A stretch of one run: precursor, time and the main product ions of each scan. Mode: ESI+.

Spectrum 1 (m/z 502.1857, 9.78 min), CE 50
- MID (15 to 50%): 75.9177, 178.9014, 264.0871
- HIGH (over 50%): 239.1069, 246.0956, 261.0886, 262.0911, 263.0861

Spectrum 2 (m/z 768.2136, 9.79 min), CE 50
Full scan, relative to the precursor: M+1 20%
- MID (15 to 50%): 83.0578, 500.1035
- HIGH (over 50%): 157.1335, 262.0064, 292.0275, 293.0261, 448.1424, 530.1209

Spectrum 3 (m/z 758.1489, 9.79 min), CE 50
- HIGH (over 50%): 152.9554, 175.2061, 180.1250, 191.1798, 202.9288

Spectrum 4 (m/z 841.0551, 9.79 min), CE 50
- HIGH (over 50%): 96.8998, 99.3008, 107.3500, 134.5252, 162.5930, 177.1732, 228.4255, 274.3513, 554.8070

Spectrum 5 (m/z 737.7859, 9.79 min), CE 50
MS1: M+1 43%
- LOW (up to 15%): 157.1334, 262.0906
- HIGH (over 50%): 261.0878

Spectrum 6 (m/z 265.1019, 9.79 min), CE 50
- LOW (up to 15%): 58.6409, 83.4416, 95.9778, 107.5118
- MID (15 to 50%): 114.0724
- HIGH (over 50%): 247.0921

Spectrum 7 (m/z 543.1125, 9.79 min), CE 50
- LOW (up to 15%): 65.1714, 95.6477, 111.2738, 160.6089, 388.5067, 524.9211
- MID (15 to 50%): 111.4035, 227.6540
- HIGH (over 50%): 305.0150

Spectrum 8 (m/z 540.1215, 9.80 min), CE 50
- MID (15 to 50%): 70.9898, 153.8979, 163.8122, 272.0089
- HIGH (over 50%): 301.0201, 302.0214

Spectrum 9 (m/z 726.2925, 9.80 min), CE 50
- MID (15 to 50%): 120.0593, 388.0334, 454.7619
- HIGH (over 50%): 239.1061, 261.0758

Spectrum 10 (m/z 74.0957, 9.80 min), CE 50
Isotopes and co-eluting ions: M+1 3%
- LOW (up to 15%): 46.0651, 56.0494
- HIGH (over 50%): 74.0964

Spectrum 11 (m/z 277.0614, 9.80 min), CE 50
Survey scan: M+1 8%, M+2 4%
- LOW (up to 15%): 53.9892
- HIGH (over 50%): 277.0616

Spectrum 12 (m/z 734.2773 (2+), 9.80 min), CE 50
- LOW (up to 15%): 162.2165, 324.5301, 388.7504, 426.2707
- MID (15 to 50%): 295.0638
- HIGH (over 50%): 239.1064, 277.0532, 515.1518

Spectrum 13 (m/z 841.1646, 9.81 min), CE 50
- HIGH (over 50%): 204.1141, 237.8701, 268.2203, 614.3057

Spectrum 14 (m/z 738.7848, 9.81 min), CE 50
- LOW (up to 15%): 157.1337, 263.0851
- MID (15 to 50%): 262.0909
- HIGH (over 50%): 261.0879

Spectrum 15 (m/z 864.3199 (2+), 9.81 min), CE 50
- LOW (up to 15%): 227.5159, 420.8184, 499.1897, 900.0612, 977.7303
- HIGH (over 50%): 261.0877, 277.0614

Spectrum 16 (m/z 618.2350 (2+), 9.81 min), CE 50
- MID (15 to 50%): 145.6999, 225.2712, 309.2953, 1111.0889
- HIGH (over 50%): 261.0870

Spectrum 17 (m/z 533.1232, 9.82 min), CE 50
- LOW (up to 15%): 264.9788, 293.0113, 336.0514, 533.1277
- HIGH (over 50%): 295.0255

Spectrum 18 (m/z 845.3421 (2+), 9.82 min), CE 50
- HIGH (over 50%): 239.1060, 354.9620, 365.9463, 429.1350, 971.4877

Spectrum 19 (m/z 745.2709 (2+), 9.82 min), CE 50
- MID (15 to 50%): 209.8014, 262.0893, 375.4655, 995.7701
- HIGH (over 50%): 261.0880, 277.0618

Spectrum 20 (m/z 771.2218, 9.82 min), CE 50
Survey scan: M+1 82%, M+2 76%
- MID (15 to 50%): 87.8972, 96.9273, 158.8769, 197.9051, 325.0095
- HIGH (over 50%): 296.0257, 297.0218, 298.0217

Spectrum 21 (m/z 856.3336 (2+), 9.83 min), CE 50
- MID (15 to 50%): 1574.1288
- HIGH (over 50%): 261.0874

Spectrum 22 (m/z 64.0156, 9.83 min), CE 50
- HIGH (over 50%): 55.0413

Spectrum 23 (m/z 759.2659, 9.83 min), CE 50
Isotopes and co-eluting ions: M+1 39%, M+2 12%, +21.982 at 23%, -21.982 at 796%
- LOW (up to 15%): 261.0878
- HIGH (over 50%): 283.0696

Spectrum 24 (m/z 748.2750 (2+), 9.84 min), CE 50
- HIGH (over 50%): 261.0888, 283.0697

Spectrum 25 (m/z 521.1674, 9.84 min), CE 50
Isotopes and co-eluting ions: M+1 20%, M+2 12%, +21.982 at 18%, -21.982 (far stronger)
- LOW (up to 15%): 261.0870
- HIGH (over 50%): 283.0698

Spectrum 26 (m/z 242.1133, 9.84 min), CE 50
- MID (15 to 50%): 51.9859, 63.9620, 198.0823, 213.9478
- HIGH (over 50%): 132.1217

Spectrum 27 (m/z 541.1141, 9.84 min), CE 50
- HIGH (over 50%): 104.9795, 123.0241, 181.9997, 303.0139

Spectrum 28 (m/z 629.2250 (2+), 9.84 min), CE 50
- HIGH (over 50%): 256.8721, 272.4363, 281.4394, 283.0693, 375.8161, 504.7947, 638.0168, 675.4085

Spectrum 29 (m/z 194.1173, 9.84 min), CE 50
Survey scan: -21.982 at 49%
- LOW (up to 15%): 44.1023, 44.1354, 52.3403, 55.5416, 56.1776, 57.6985, 60.7126, 60.7512, 94.1364, 150.5554
- MID (15 to 50%): 58.0651
- HIGH (over 50%): 135.0441, 194.1175

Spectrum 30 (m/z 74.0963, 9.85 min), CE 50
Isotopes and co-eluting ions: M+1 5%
- LOW (up to 15%): 46.0651
- HIGH (over 50%): 74.0964

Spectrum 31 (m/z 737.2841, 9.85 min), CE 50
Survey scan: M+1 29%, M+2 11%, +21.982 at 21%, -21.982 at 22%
- LOW (up to 15%): 157.1339
- HIGH (over 50%): 261.0879

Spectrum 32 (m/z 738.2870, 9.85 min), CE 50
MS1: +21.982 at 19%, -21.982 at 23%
- LOW (up to 15%): 191.0945, 313.7493, 389.4393
- MID (15 to 50%): 262.0915
- HIGH (over 50%): 261.0876

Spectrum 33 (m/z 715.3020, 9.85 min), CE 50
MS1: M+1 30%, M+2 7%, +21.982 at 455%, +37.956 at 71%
- MID (15 to 50%): 131.1189, 313.0751, 489.8563, 585.7579
- HIGH (over 50%): 239.1063

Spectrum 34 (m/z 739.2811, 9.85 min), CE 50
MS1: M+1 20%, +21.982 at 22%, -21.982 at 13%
- MID (15 to 50%): 82.8728, 229.1648, 263.0855
- HIGH (over 50%): 261.0875

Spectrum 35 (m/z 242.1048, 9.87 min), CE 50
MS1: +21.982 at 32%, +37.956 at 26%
- MID (15 to 50%): 53.2119, 108.7666, 192.2437
- HIGH (over 50%): 242.1059

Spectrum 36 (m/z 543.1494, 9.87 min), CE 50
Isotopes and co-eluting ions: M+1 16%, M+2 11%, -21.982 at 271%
- LOW (up to 15%): 77.2211, 103.2443, 174.4900, 241.5467, 341.8866, 348.5134
- HIGH (over 50%): 283.0704

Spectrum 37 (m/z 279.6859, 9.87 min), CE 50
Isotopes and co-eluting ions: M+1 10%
- MID (15 to 50%): 58.0652, 89.3075, 106.6841, 118.1991, 206.1515, 256.1912
- HIGH (over 50%): 279.6863

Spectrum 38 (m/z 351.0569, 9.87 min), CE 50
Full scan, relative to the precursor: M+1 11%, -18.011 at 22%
- MID (15 to 50%): 67.7749, 93.3197, 137.9623, 141.1046, 146.4590, 245.4508
- HIGH (over 50%): 283.0702

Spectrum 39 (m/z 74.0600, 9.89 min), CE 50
- LOW (up to 15%): 74.0599
- HIGH (over 50%): 46.0651

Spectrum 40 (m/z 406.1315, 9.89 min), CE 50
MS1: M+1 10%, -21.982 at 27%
- MID (15 to 50%): 56.0606, 67.4725, 206.0308, 288.3744
- HIGH (over 50%): 406.1316

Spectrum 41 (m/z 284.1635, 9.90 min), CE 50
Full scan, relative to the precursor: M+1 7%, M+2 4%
- MID (15 to 50%): 53.8422
- HIGH (over 50%): 239.1064, 240.1098

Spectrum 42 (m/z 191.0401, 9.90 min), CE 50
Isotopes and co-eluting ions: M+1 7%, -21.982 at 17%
- LOW (up to 15%): 63.2406, 157.4513
- MID (15 to 50%): 99.9198, 121.2404, 124.1213
- HIGH (over 50%): 191.0398

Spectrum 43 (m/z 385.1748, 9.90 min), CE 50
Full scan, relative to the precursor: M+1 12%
- MID (15 to 50%): 66.9920, 84.0442, 94.9974, 114.8522, 131.1195, 144.9341, 221.0294
- HIGH (over 50%): 239.1064

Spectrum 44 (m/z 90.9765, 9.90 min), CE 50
- HIGH (over 50%): 53.3337, 65.2789, 79.9720

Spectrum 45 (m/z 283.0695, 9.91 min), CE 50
- LOW (up to 15%): 66.7331, 72.5825, 74.7833, 83.6755, 131.1180, 154.7381
- HIGH (over 50%): 239.1055, 283.0698

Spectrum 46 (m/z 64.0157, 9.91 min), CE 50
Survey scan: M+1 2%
- HIGH (over 50%): 46.7260, 47.0606, 57.1844

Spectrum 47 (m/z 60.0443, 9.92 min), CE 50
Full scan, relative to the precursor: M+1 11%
- LOW (up to 15%): 42.0339, 42.0712
- MID (15 to 50%): 43.0178
- HIGH (over 50%): 60.0444

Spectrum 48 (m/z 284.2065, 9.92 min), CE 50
- MID (15 to 50%): 50.3800, 80.4402, 81.7524, 94.5468, 109.2255, 131.1895
- HIGH (over 50%): 239.1062

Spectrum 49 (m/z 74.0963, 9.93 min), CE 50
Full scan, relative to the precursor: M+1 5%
- LOW (up to 15%): 46.0651
- HIGH (over 50%): 74.0964

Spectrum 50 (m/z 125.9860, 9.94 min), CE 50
- MID (15 to 50%): 47.9558, 65.9026
- HIGH (over 50%): 108.0447

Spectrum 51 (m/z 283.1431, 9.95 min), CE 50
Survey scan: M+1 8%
- MID (15 to 50%): 62.0710, 89.0600, 227.7756
- HIGH (over 50%): 239.1059

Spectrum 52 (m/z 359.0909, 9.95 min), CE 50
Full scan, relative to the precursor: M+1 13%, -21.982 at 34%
- LOW (up to 15%): 59.0870, 74.8865, 110.1386, 173.0307, 278.9681
- HIGH (over 50%): 191.0402

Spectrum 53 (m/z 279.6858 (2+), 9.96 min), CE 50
- HIGH (over 50%): 69.1008, 134.2037, 150.2589, 279.6869, 315.4637, 384.7128, 474.0745

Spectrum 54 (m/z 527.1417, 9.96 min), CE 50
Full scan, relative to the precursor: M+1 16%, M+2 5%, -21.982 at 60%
- LOW (up to 15%): 125.1456, 359.0933, 461.4955
- HIGH (over 50%): 191.0403

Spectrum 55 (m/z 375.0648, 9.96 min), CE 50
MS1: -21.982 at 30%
- MID (15 to 50%): 54.6736, 67.1310
- HIGH (over 50%): 207.0152

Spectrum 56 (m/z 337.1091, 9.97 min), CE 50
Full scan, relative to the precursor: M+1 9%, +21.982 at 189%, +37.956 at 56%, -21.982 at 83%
- MID (15 to 50%): 66.2105
- HIGH (over 50%): 59.6363, 60.2194, 116.9893, 125.6700, 138.5915, 173.4546, 187.0854, 191.0403

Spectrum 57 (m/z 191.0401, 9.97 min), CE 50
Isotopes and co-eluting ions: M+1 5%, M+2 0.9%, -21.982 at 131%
- LOW (up to 15%): 62.9817, 152.0209
- MID (15 to 50%): 173.0304
- HIGH (over 50%): 191.0402

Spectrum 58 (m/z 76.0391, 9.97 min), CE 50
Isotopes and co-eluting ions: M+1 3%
- MID (15 to 50%): 51.5143, 54.8267, 60.2115, 69.0023
- HIGH (over 50%): 76.0395

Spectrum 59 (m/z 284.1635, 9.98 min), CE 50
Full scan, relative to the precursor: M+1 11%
- HIGH (over 50%): 67.8056, 71.7841, 88.1014, 91.6166, 94.6784, 102.2970, 137.2634, 153.5683, 239.1061, 276.0602

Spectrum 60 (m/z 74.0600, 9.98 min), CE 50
- LOW (up to 15%): 74.0601
- HIGH (over 50%): 46.0651

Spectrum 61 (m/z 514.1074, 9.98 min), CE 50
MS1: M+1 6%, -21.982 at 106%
- MID (15 to 50%): 294.9350
- HIGH (over 50%): 168.9438, 195.9918, 240.9876, 281.0099, 300.9991, 324.0498, 369.0475

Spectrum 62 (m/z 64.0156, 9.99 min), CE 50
- HIGH (over 50%): 40.1753, 40.4426, 41.7852, 44.8402, 45.6979, 46.4787, 46.8157, 48.0128, 50.6486, 51.3049, 53.4636, 53.7455, 54.0626, 57.9596

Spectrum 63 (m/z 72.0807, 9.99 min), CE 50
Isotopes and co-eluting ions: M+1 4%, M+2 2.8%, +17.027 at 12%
- MID (15 to 50%): 55.0542
- HIGH (over 50%): 72.0807

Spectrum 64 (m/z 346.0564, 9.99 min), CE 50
- MID (15 to 50%): 52.0773, 52.9547, 70.0191, 155.9981, 215.0359, 230.8884, 239.8107, 265.2650
- HIGH (over 50%): 128.9873

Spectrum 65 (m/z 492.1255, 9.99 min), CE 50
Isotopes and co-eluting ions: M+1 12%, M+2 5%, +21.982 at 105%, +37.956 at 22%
- HIGH (over 50%): 76.0660, 94.1003, 128.9875, 210.9066, 473.1564

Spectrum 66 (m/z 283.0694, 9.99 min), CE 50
- MID (15 to 50%): 53.7957, 74.5576, 82.5939, 173.6907, 184.3737, 232.5929, 263.8147
- HIGH (over 50%): 239.1062, 283.0703

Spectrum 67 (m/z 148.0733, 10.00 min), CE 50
- LOW (up to 15%): 56.0494, 57.0529, 102.0741, 103.0583, 130.0502
- MID (15 to 50%): 84.0443
- HIGH (over 50%): 85.0476, 131.0535

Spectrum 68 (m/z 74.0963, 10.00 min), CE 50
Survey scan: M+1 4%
- LOW (up to 15%): 46.0651
- HIGH (over 50%): 74.0964

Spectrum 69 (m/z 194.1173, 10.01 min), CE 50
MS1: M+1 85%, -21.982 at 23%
- LOW (up to 15%): 80.0799
- MID (15 to 50%): 58.0652, 107.0491
- HIGH (over 50%): 135.0440, 194.1179

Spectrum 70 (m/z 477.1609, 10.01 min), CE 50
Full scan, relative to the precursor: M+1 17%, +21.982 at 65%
- HIGH (over 50%): 109.9127, 124.0075, 264.1943, 384.4530

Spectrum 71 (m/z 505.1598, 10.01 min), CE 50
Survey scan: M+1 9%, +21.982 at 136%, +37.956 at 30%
- HIGH (over 50%): 129.3830, 129.3953, 163.0831, 311.1906

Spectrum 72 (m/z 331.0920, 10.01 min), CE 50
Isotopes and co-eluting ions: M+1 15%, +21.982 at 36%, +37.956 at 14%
- MID (15 to 50%): 61.0724, 139.1474, 152.2010, 160.0288, 185.0242, 226.0502, 314.0630
- HIGH (over 50%): 124.0072, 142.0176, 203.0344

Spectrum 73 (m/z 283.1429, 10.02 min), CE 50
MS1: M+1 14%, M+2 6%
- MID (15 to 50%): 65.0069, 88.0684, 209.9290
- HIGH (over 50%): 239.1065

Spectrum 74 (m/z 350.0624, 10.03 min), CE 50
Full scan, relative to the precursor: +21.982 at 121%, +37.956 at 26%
- MID (15 to 50%): 79.7778, 146.7807, 232.7875
- HIGH (over 50%): 116.9985, 160.0057

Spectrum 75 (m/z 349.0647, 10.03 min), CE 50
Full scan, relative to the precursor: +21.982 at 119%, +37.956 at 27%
- MID (15 to 50%): 65.0710, 94.9538, 116.0005, 116.9841, 200.0340, 242.2435, 300.0765, 304.2952
- HIGH (over 50%): 159.0061

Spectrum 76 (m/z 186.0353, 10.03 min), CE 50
- MID (15 to 50%): 44.4509, 59.9404, 117.6034, 179.1513
- HIGH (over 50%): 100.9673

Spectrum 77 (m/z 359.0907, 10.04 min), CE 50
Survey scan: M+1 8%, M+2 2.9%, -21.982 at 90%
- LOW (up to 15%): 173.0303, 183.1913, 312.6642
- HIGH (over 50%): 191.0403

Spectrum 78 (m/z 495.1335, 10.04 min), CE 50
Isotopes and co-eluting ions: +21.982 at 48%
- MID (15 to 50%): 205.1805
- HIGH (over 50%): 61.9352, 159.0067, 338.1933, 359.4157, 425.1718, 462.6755

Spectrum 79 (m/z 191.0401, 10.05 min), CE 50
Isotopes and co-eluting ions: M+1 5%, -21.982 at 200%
- LOW (up to 15%): 62.9817, 98.1052
- MID (15 to 50%): 173.0299
- HIGH (over 50%): 191.0403

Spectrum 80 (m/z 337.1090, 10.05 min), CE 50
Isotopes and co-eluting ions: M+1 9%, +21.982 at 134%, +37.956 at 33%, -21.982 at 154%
- MID (15 to 50%): 58.9702, 252.9080
- HIGH (over 50%): 50.9699, 191.0400

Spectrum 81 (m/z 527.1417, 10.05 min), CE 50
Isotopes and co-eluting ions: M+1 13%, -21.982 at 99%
- LOW (up to 15%): 355.9066, 359.0917, 381.0744
- HIGH (over 50%): 191.0401

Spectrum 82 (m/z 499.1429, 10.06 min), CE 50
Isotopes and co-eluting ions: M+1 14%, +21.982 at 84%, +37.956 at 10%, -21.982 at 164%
- MID (15 to 50%): 63.2868, 70.3616, 71.5895
- HIGH (over 50%): 353.0743

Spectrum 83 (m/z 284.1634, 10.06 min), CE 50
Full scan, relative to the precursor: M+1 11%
- HIGH (over 50%): 53.9347, 57.1398, 92.4248, 127.5498, 177.0929

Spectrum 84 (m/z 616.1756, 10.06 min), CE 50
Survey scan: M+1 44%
- MID (15 to 50%): 182.8245, 285.9535, 317.2827
- HIGH (over 50%): 497.1433, 498.1476, 557.1623, 616.1770

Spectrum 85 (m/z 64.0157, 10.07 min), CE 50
- HIGH (over 50%): 43.7585, 47.1895, 56.0495

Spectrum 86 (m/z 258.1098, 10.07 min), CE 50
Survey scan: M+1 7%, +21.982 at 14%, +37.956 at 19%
- LOW (up to 15%): 184.0737
- MID (15 to 50%): 86.0968, 124.9998
- HIGH (over 50%): 104.1069

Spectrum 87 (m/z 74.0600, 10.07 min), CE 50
- LOW (up to 15%): 74.0603
- HIGH (over 50%): 46.0651

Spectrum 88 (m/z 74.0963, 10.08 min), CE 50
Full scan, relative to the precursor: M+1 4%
- LOW (up to 15%): 46.0650
- HIGH (over 50%): 74.0964

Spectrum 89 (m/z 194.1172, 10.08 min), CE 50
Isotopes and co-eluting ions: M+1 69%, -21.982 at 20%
- LOW (up to 15%): 80.9237, 107.0494
- MID (15 to 50%): 58.0652
- HIGH (over 50%): 135.0441, 194.1178

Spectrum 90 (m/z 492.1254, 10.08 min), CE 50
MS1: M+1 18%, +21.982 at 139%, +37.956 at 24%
- HIGH (over 50%): 69.3128, 155.0615, 192.0785, 289.5910, 289.6281

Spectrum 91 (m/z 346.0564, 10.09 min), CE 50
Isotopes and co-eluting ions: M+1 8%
- MID (15 to 50%): 66.9099, 69.0116, 74.0992
- HIGH (over 50%): 94.8913, 128.9874, 155.9978, 276.0179

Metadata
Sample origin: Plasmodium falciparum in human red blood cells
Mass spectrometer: Thermo Orbitrap Exploris 240
Time: 8 h
Material: red blood cells
Dose: 41 µM
Strain: PfD7-GFP
Health: infected
Sample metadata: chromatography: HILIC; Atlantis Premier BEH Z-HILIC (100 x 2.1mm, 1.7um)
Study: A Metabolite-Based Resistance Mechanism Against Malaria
